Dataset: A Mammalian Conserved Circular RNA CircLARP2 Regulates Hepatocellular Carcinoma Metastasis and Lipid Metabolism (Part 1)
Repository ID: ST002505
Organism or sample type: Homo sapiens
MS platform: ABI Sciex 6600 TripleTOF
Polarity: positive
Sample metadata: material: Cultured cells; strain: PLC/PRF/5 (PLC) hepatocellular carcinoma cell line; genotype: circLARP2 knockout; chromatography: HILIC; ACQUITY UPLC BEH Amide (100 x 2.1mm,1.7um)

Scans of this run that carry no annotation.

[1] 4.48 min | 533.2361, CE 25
Ion m/z, Rel. Int.
80.9483, 4.1
88.9975, 3.6
90.9769, 65.2
97.0262, 5.3
166.9628, 3.4
198.9884, 32.7
266.9760, 7.5
329.2419, 38.6
350.8899, 3.6
391.2121, 44.8
409.2229, 7.1
419.2442, 8.4
431.2055, 16.8
432.2371, 4.2
459.1999, 40.5
465.2490, 100.0
533.2283, 13.1

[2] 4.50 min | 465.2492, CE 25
Ion m/z, Rel. Int.
80.9481, 8.2
81.0702, 2.7
83.0860, 2.9
90.9771, 14.6
97.0263, 18.8
109.1014, 2.7
166.9633, 6.3
180.9792, 5.9
184.0731, 3.9
184.9737, 3.9
198.9885, 80.4
246.9463, 2.9
282.9054, 2.9
328.8893, 2.6
329.2360, 2.4
341.2357, 15.7
391.2121, 80.3
391.2694, 4.1
409.2220, 15.1
419.2431, 17.1
432.2409, 11.8
435.2451, 4.5
451.2726, 5.5
465.2506, 100.0

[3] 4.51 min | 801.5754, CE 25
Ion m/z, Rel. Int.
184.0733, 7.8
323.2250, 28.6
341.2357, 100.0
359.2457, 20.9
364.2520, 9.2
367.2533, 3.9
383.2836, 4.4
397.2614, 43.5
415.2732, 21.9
443.2675, 95.8
445.8294, 4.1
456.2937, 3.8
484.2916, 7.7
503.3277, 3.3
545.4106, 3.1
663.5201, 13.1
681.5306, 20.8
728.3976, 3.1

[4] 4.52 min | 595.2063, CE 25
Ion m/z, Rel. Int.
451.2055, 4.1
453.1826, 19.7
471.1938, 18.4
481.2124, 7.3
519.1904, 16.1
521.1711, 5.4
527.2192, 100.0
568.2486, 5.1
595.2071, 12.2

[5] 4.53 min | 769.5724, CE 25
Ion m/z, Rel. Int.
90.9769, 0.7
184.0729, 7.0
329.2424, 3.2
429.2769, 0.5
463.3187, 2.4
503.3137, 0.6
627.4638, 1.0
695.4561, 0.9
769.5730, 100.0

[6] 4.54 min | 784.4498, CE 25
Ion m/z, Rel. Int.
90.9770, 44.4
144.8624, 3.4
184.0731, 25.2
259.1711, 3.0
327.2267, 54.2
329.2419, 37.9
360.1693, 9.3
428.1590, 6.1
519.1516, 4.8
643.4346, 51.9
649.1083, 4.6
711.4223, 100.0

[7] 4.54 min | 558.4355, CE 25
Ion m/z, Rel. Int.
256.2628, 37.9
499.3140, 1.4
558.4354, 100.0

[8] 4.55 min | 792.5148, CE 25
Ion m/z, Rel. Int.
184.0735, 19.2
214.9100, 5.4
360.1720, 6.4
363.2801, 3.1
379.1921, 3.5
478.2329, 3.0
493.4233, 4.6
495.4397, 3.9
575.5104, 3.8
645.4497, 100.0
682.5486, 3.8
686.4735, 12.6
705.5088, 3.8
718.4781, 15.0
719.4838, 9.0

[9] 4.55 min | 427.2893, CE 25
Ion m/z, Rel. Int.
80.9484, 3.4
90.9769, 8.6
143.0187, 4.1
161.0292, 100.0
179.0399, 6.0
202.0555, 3.6
203.1281, 3.5
220.9344, 6.5
230.2469, 8.4
231.2512, 9.0
232.9287, 3.0
288.9210, 3.4
341.3048, 5.2
361.2799, 7.0
381.2676, 3.3

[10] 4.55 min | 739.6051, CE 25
Ion m/z, Rel. Int.
184.0729, 10.6
220.1671, 3.0
301.8477, 3.2
381.2969, 100.0
399.2943, 15.0
440.3845, 6.5
521.1658, 5.9
522.4550, 6.3
535.9626, 3.0
578.5211, 4.6
665.5526, 10.2

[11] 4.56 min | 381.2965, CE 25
Ion m/z, Rel. Int.
90.9771, 0.6
164.9193, 0.6
214.7816, 0.7
359.0270, 0.6
381.2966, 100.0

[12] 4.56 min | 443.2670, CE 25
Ion m/z, Rel. Int.
90.9770, 6.4
323.2250, 27.1
341.2357, 100.0
359.2461, 19.2
364.2514, 12.8
383.2833, 4.5
397.2618, 17.3
443.2671, 19.3

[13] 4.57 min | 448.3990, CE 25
Ion m/z, Rel. Int.
80.9482, 32.8
90.9770, 100.0
158.9631, 34.5
215.8874, 32.7
417.4248, 23.9
438.3794, 24.4

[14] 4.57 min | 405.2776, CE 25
Ion m/z, Rel. Int.
80.9484, 6.5
90.9769, 8.1
220.9348, 6.1
318.7929, 7.3
323.2243, 23.9
336.8021, 10.2
341.2355, 100.0
359.2462, 19.4
359.8162, 3.6
363.7906, 5.1
364.2525, 14.2
381.8012, 7.4
383.2815, 4.7

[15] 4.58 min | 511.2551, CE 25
Ion m/z, Rel. Int.
90.9770, 4.8
97.0262, 5.2
198.9885, 24.0
381.2968, 15.1
391.2120, 34.9
409.2211, 7.3
419.2436, 4.5
432.2376, 4.3
465.2489, 100.0

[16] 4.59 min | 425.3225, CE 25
Ion m/z, Rel. Int.
90.9770, 1.2
214.1243, 0.5
220.9343, 1.7
288.9205, 1.3
425.3223, 100.0

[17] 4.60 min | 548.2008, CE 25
Ion m/z, Rel. Int.
90.9769, 100.0
221.9193, 18.5
262.9221, 3.7
264.2679, 3.0
282.9041, 3.1
329.2418, 25.1
350.8918, 4.3
407.1846, 10.3
475.1721, 97.4
480.2140, 3.1
548.2010, 10.7

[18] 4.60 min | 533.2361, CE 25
Ion m/z, Rel. Int.
80.9483, 4.3
88.9978, 3.3
90.9769, 60.5
97.0263, 4.4
195.0992, 5.8
198.9888, 28.1
220.9346, 4.1
266.9756, 8.4
329.2416, 29.7
350.8958, 4.7
391.2129, 37.7
409.2226, 8.2
413.2653, 26.8
419.2438, 7.3
431.2036, 14.9
432.2408, 6.2
459.1994, 42.8
465.2490, 100.0
533.2365, 14.3

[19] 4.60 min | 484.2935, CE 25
Ion m/z, Rel. Int.
90.9768, 3.3
323.2252, 27.7
341.2356, 100.0
359.2463, 18.8
364.2517, 10.5
383.2853, 4.4
397.2614, 30.3
415.2755, 4.7
438.2877, 3.5
443.2668, 61.2

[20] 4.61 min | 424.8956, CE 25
Ion m/z, Rel. Int.
90.9769, 47.1
220.9341, 100.0
288.9213, 64.7

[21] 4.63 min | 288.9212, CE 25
Ion m/z, Rel. Int.
90.9769, 100.0
220.9340, 59.5

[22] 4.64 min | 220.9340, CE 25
Ion m/z, Rel. Int.
90.9769, 100.0

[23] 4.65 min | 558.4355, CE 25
Ion m/z, Rel. Int.
256.2628, 33.7
499.3147, 3.6
558.4357, 100.0

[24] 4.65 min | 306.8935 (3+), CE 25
Ion m/z, Rel. Int.
90.9769, 100.0
158.9636, 9.2
216.8991, 8.1
238.9067, 21.1
260.8882, 7.3
289.1776, 8.0

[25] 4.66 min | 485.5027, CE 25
Ion m/z, Rel. Int.
228.2317, 5.4
256.2627, 100.0
284.2943, 5.3
485.5031, 29.2

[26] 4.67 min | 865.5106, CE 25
Ion m/z, Rel. Int.
184.0735, 3.9
213.8803, 3.4
222.9907, 10.1
241.0016, 12.7
268.9965, 3.6
309.1370, 4.0
317.1047, 8.3
335.1159, 86.7
353.1263, 100.0
358.1316, 11.8
363.1110, 15.1
371.1354, 4.4
376.1428, 7.8
377.1633, 3.2
381.1208, 11.4
404.1378, 4.2
475.2358, 65.8
493.2467, 16.8
516.2627, 12.7
535.2964, 4.8

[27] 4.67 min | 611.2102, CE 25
Ion m/z, Rel. Int.
90.9769, 5.5
220.9339, 3.4
301.1406, 10.1
355.0690, 5.7
356.0699, 9.0
413.2653, 100.0

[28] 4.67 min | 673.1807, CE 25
Ion m/z, Rel. Int.
282.9040, 6.5
301.1402, 11.3
413.2652, 100.0

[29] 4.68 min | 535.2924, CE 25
Ion m/z, Rel. Int.
90.9769, 12.0
194.9352, 4.0
222.9917, 14.0
241.0015, 18.6
262.9218, 16.0
268.9593, 11.2
269.9617, 6.8
286.9678, 8.5
287.9720, 5.0
299.0608, 5.9
301.1422, 6.1
309.1366, 4.1
317.1041, 8.5
330.8417, 11.6
330.9091, 4.0
335.1157, 81.8
353.1262, 100.0
358.1313, 11.0
363.1106, 9.3
371.1408, 4.0
376.1413, 9.7
377.1624, 4.6
381.1233, 9.2
413.2650, 58.5
415.2733, 7.5
475.2351, 24.4
493.2457, 7.5
516.2620, 5.0

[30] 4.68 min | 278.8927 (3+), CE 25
Ion m/z, Rel. Int.
80.9483, 4.4
149.0230, 100.0
167.0336, 17.5

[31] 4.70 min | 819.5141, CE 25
Ion m/z, Rel. Int.
184.0730, 47.5
216.7969, 15.6
413.2652, 56.4
414.2682, 23.7
429.2404, 100.0
732.4193, 16.8
812.6246, 14.5

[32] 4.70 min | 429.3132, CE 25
Ion m/z, Rel. Int.
87.1167, 12.2
89.8826, 12.5
268.3000, 31.1
326.2926, 43.3
398.9678, 14.7
412.2907, 17.5
429.3132, 100.0

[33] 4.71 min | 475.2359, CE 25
Ion m/z, Rel. Int.
80.9480, 4.2
84.9116, 13.7
90.9768, 19.5
194.9340, 3.6
197.0117, 5.1
205.1107, 4.3
220.9341, 6.5
222.9913, 20.7
241.0008, 30.3
262.9213, 4.8
309.1383, 10.5
317.1067, 6.9
335.1157, 88.3
353.1262, 100.0
358.1327, 15.7
363.1089, 4.0
371.1368, 5.2
376.1432, 7.8
377.1633, 3.5
381.1216, 3.5
395.1740, 4.6

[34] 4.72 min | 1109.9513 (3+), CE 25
Ion m/z, Rel. Int.
86.0968, 12.8
90.9766, 5.1
120.0808, 7.1
159.0918, 22.2
175.1190, 6.1
215.6035, 7.5
301.8567, 4.8
530.2785, 5.0
586.3091, 100.0
587.3132, 12.0
615.3333, 4.7
671.8780, 4.6
699.3866, 27.5
700.3922, 5.0
707.4019, 8.2
770.4343, 15.7
782.3856, 5.4
865.9816, 6.4
866.4797, 5.1
871.4725, 7.0
912.4990, 6.4
958.5052, 16.4
959.5071, 6.9
1016.0652, 5.4
1057.5702, 14.9
1136.6327, 5.2
1230.6692, 4.8
1298.7327, 8.3

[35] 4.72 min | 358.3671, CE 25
Ion m/z, Rel. Int.
80.9481, 1.2
81.0698, 0.7
82.9450, 0.8
90.9771, 6.5
161.0182, 1.7
168.9632, 2.7
197.0115, 1.4
205.1112, 1.2
220.9336, 2.2
221.9380, 1.4
222.9903, 3.3
229.9720, 0.9
241.0010, 3.8
248.9455, 1.1
254.2829, 0.8
290.0051, 1.0
298.8770, 3.0
298.9211, 1.8
309.1361, 1.4
335.1170, 3.5
340.3556, 1.8
353.1252, 5.0
358.3669, 100.0

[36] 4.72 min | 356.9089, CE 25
Ion m/z, Rel. Int.
90.9769, 58.4
158.9643, 3.3
214.1908, 3.2
220.9340, 100.0
288.9214, 41.6

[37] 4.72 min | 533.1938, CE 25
Ion m/z, Rel. Int.
90.9770, 5.7
301.1404, 8.5
335.1164, 3.4
353.1269, 3.1
413.2653, 100.0

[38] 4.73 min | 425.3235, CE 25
Ion m/z, Rel. Int.
80.9478, 6.8
90.9769, 84.3
95.0853, 6.1
158.9632, 3.1
220.9340, 100.0
221.9373, 3.0
226.9516, 5.2
288.9214, 61.8
298.8758, 11.1
298.9154, 3.6
357.9250, 4.0
357.9950, 4.7
425.3228, 89.5

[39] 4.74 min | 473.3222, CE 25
Ion m/z, Rel. Int.
80.9482, 7.8
82.9455, 5.5
90.9768, 20.5
116.0529, 8.7
120.0029, 3.5
172.1149, 20.3
200.9514, 4.1
205.9851, 26.6
220.9340, 4.3
278.8948, 3.2
282.9053, 3.8
301.1414, 12.5
355.8712, 15.0
361.1933, 30.2
413.2652, 100.0
417.2581, 12.0
427.2852, 3.1

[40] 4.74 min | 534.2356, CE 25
Ion m/z, Rel. Int.
80.9481, 7.3
90.9769, 22.2
105.0336, 18.1
220.9344, 5.6
224.9692, 14.1
242.9788, 24.6
249.0418, 11.9
252.9756, 5.2
262.9217, 24.3
263.0578, 11.5
268.9586, 100.0
286.9686, 68.1
287.0022, 5.6
291.0890, 7.4
307.0472, 5.1
309.9843, 22.5
329.0148, 6.2
330.9112, 5.8
350.8903, 4.9
361.1655, 7.1
375.1841, 6.2
381.0821, 24.4
398.8298, 5.6
399.0937, 12.9
413.2656, 13.5
414.2686, 98.8
422.1101, 5.6
493.2115, 8.7

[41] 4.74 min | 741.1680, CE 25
Ion m/z, Rel. Int.
90.9770, 56.2
96.0921, 4.2
109.1008, 7.0
184.0723, 8.8
220.9338, 28.6
239.2384, 5.0
282.9042, 100.0
300.9141, 22.9
301.1407, 8.1
323.9297, 7.0
350.8913, 90.3
413.2650, 88.0
439.3741, 7.4
467.4071, 15.2
468.4070, 5.8
495.4382, 9.1
496.4446, 8.5
523.4669, 10.0
524.4742, 8.1
551.5001, 10.5

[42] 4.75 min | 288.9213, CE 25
Ion m/z, Rel. Int.
90.9769, 100.0
220.9340, 58.8

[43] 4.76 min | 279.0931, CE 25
Ion m/z, Rel. Int.
80.9482, 5.1
149.0231, 100.0
167.0337, 10.5
279.0930, 5.7

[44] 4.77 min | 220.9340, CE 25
Ion m/z, Rel. Int.
90.9769, 100.0
161.1325, 3.1

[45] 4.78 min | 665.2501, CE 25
Ion m/z, Rel. Int.
80.9486, 19.0
90.9771, 46.2
184.0727, 21.2
232.9276, 44.5
250.9382, 28.5
288.9229, 18.3
324.8928, 30.0
324.9553, 22.6
335.1163, 24.5
352.9492, 23.1
353.1263, 23.4
392.8804, 42.7
413.2656, 100.0
447.0630, 25.2
460.7993, 17.8
460.8673, 30.4
461.8010, 30.9
465.0748, 65.0
476.2401, 20.9
495.2656, 16.5
496.2697, 76.1
497.2716, 93.5
552.3317, 47.7
553.3335, 95.2
605.1942, 61.3
608.3926, 18.2
609.3958, 66.5
624.1645, 14.9

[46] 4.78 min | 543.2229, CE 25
Ion m/z, Rel. Int.
301.1405, 9.8
413.2651, 100.0

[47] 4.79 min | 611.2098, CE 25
Ion m/z, Rel. Int.
90.9770, 6.9
220.9336, 4.2
239.0941, 3.4
301.1403, 9.8
355.0697, 7.5
356.0698, 11.0
413.2652, 100.0

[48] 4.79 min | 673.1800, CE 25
Ion m/z, Rel. Int.
282.9048, 6.4
301.1400, 11.4
413.2652, 100.0

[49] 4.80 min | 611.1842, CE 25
Ion m/z, Rel. Int.
90.9770, 8.1
220.9345, 5.4
239.0942, 4.7
299.0603, 3.5
301.1408, 9.8
355.0686, 9.2
356.0700, 15.3
413.2654, 100.0

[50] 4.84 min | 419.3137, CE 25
Ion m/z, Rel. Int.
80.9481, 3.9
85.1017, 16.9
90.9769, 100.0
149.0228, 26.4
215.8156, 3.3
220.9341, 60.1
282.8685, 4.5
282.9044, 88.9
288.9215, 16.0
300.9148, 29.8
323.9320, 12.8
336.8018, 3.0
342.9611, 5.1
350.8917, 60.4

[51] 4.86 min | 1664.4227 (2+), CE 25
Ion m/z, Rel. Int.
147.6449, 18.5
161.0856, 15.7
164.1216, 15.7
175.1189, 17.1
181.4639, 19.3
244.2618, 18.1
301.7652, 18.5
437.5416, 16.5
524.2877, 17.4
586.3057, 100.0
691.3735, 19.4
699.3935, 21.1
958.4893, 18.5
1248.4863, 20.3
2650.4810, 21.3
3112.2219, 21.4
